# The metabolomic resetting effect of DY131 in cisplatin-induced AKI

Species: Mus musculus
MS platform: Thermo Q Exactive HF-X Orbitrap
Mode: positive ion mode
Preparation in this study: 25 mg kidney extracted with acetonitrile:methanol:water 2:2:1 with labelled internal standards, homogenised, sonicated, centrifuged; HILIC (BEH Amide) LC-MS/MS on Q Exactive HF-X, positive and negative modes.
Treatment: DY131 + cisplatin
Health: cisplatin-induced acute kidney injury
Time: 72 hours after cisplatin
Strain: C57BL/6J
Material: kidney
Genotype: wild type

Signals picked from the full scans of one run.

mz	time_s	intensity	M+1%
470.1	44	3.4e5	-
885.5	44	2.8e5	32
867.5	44	1.5e5	-
140.1	45	3.3e5	-
203.1	45	2.0e5	-
274.3	45	1.5e5	-
391.3	45	1.1e5	-
361.3	46	2.8e5	-
502.2	46	6.9e4	-
196.1	47	2.3e5	-
137.1	47	1.7e5	-
773.5	47	1.4e5	-
311.3	47	1.1e5	-
438.1	47	7.9e4	-
210.2	47	7.5e4	-
191.1	47	2.3e5	-
189.1	47	1.9e5	-
700.6	47	6.4e4	-
140.1	48	2.8e5	-
95.1	48	2.5e5	-
113.1	48	1.9e5	-
148.0	48	1.9e5	-
698.6	48	1.4e5	-
146.1	48	1.1e5	-
102.1	49	2.9e5	-
85.1	49	1.3e5	-
129.1	49	8.1e4	-
212.2	50	2.0e5	-
628.5	50	6.4e4	-
156.1	50	4.0e4	-
116.1	51	2.4e5	-
233.1	51	2.0e5	-
157.1	51	6.4e4	-
199.2	51	5.8e4	-
158.1	52	2.5e5	-
210.2	52	6.8e4	-
226.2	52	4.0e4	-
754.5	53	1.1e5	-
99.1	54	1.5e5	-
98.1	55	8.9e4	-
81.0	56	3.7e5	-
295.1	56	3.4e5	-
169.1	56	2.0e5	-
138.1	56	1.4e5	-
206.1	56	1.1e5	-
153.1	56	8.6e4	-
880.6	56	6.5e4	-
222.1	56	5.6e4	-
94.1	57	9.4e4	-
97.0	58	3.6e5	-
470.1	59	3.4e5	-
282.3	60	3.0e5	-
599.5	60	2.4e5	-
79.0	61	2.7e5	-
169.1	61	2.4e5	-
246.1	62	3.8e5	-
878.6	62	2.2e5	-
280.3	62	1.9e5	-
99.1	62	1.5e5	-
575.5	63	2.9e5	-
718.6	63	2.0e5	-
140.1	64	2.7e5	-
752.6	65	3.7e5	-
344.3	65	3.5e5	-
246.2	65	3.6e5	-
706.5	65	2.0e5	-
173.0	65	9.2e4	-
751.5	66	3.3e5	-
74.1	67	1.6e5	-
88.1	67	1.4e5	-
132.1	67	1.4e5	-
476.3	67	1.1e5	-
86.1	69	3.2e5	-
99.1	69	1.5e5	-
330.2	69	1.1e5	-
137.0	72	7.1e4	-
838.6	73	1.7e5	-
138.1	73	1.0e5	-
99.1	74	1.2e5	-
89.1	75	1.2e5	-
224.1	75	1.2e5	-
210.2	75	6.6e4	-
470.1	76	1.3e5	-
191.1	76	1.1e5	-
152.1	76	6.1e4	-
388.3	77	1.8e5	-
162.1	77	9.0e4	-
181.0	77	6.6e4	-
82.1	79	1.4e5	-
608.4	79	8.9e4	-
89.0	79	5.4e4	-
140.1	80	2.6e5	-
623.5	80	9.9e4	-
175.1	82	1.6e5	-
127.1	82	9.9e4	-
385.3	83	2.4e5	-
757.6	83	2.3e5	-
432.3	83	2.3e5	-
99.1	83	1.7e5	-
390.3	84	1.9e5	-
207.2	84	6.2e4	-
773.5	84	2.2e5	-
81.0	84	2.1e5	-
206.1	84	1.6e5	-
652.4	84	8.5e4	-
557.3	84	7.9e4	-
177.1	85	1.8e5	-
74.1	87	3.4e5	-
148.1	87	9.5e4	-
476.3	89	3.0e5	-
168.0	89	9.7e4	-
144.1	91	2.6e5	-
181.0	92	9.3e4	-
98.1	92	8.5e4	-
88.1	94	1.3e5	-
100.1	94	1.1e5	-
168.1	94	1.0e5	-
379.2	94	7.4e4	-
520.3	95	3.2e5	27
140.1	95	2.9e5	-
604.4	95	6.8e4	-
81.0	97	2.2e5	-
99.1	98	3.9e5	-
129.1	98	2.1e5	-
109.1	98	1.4e5	-
116.1	98	8.2e4	-
89.1	101	1.1e5	-
88.1	102	1.3e5	-
296.1	102	1.2e5	-
257.3	102	6.2e4	-
157.1	103	6.9e4	-
564.4	103	3.2e5	26
150.0	103	1.5e5	-
771.6	104	2.3e5	-
368.4	104	1.1e5	-
337.2	104	9.8e4	-
583.5	105	6.7e4	-
772.5	106	2.0e5	-
423.3	106	7.5e4	-
256.3	107	2.6e5	-
692.4	108	6.7e4	-
337.3	109	8.3e4	-
247.2	109	7.9e4	-
207.1	110	8.6e4	-
94.1	110	8.0e4	-
626.5	110	7.6e4	-
371.2	110	7.5e4	-
754.5	111	1.6e5	-
361.3	112	4.6e4	-
85.1	113	1.3e5	-
337.3	113	1.2e5	-
323.1	113	7.9e4	-
608.4	113	2.4e5	44
726.5	113	2.4e5	-
83.1	114	3.4e5	-
628.5	114	9.4e4	-
623.5	114	8.1e4	-
74.1	115	1.3e5	-
177.1	115	5.5e4	-
84.1	116	2.7e5	-
140.1	116	2.3e5	-
154.1	116	6.7e4	-
340.3	116	6.3e4	-
625.5	117	1.4e5	-
600.5	119	6.8e4	-
130.1	120	1.2e5	-
653.4	120	1.0e5	-
113.1	121	2.0e5	-
337.3	121	1.7e5	-
95.1	121	1.1e5	-
309.1	122	6.0e4	-
652.4	123	2.4e5	-
772.6	123	1.7e5	-
599.5	123	1.7e5	-
206.1	123	1.2e5	-
232.1	123	1.1e5	-
153.1	123	1.0e5	-
148.1	123	7.2e4	-
241.0	123	1.4e5	-
80.0	124	4.9e4	-
96.1	125	4.1e4	-
175.1	125	3.9e4	-
781.6	127	3.4e5	-
140.1	127	2.7e5	-
166.0	127	2.0e5	-
754.5	127	1.8e5	-
700.5	127	1.3e5	-
337.3	127	1.1e5	-
207.1	127	7.6e4	-
237.2	127	5.6e4	-
244.3	128	3.7e5	-
162.1	128	2.8e5	-
731.5	128	1.7e5	-
85.1	128	1.3e5	-
210.2	128	5.0e4	-
302.3	129	2.9e5	16
727.5	129	1.1e5	-
167.1	130	1.8e5	-
109.1	131	9.9e4	-
626.5	131	7.9e4	-
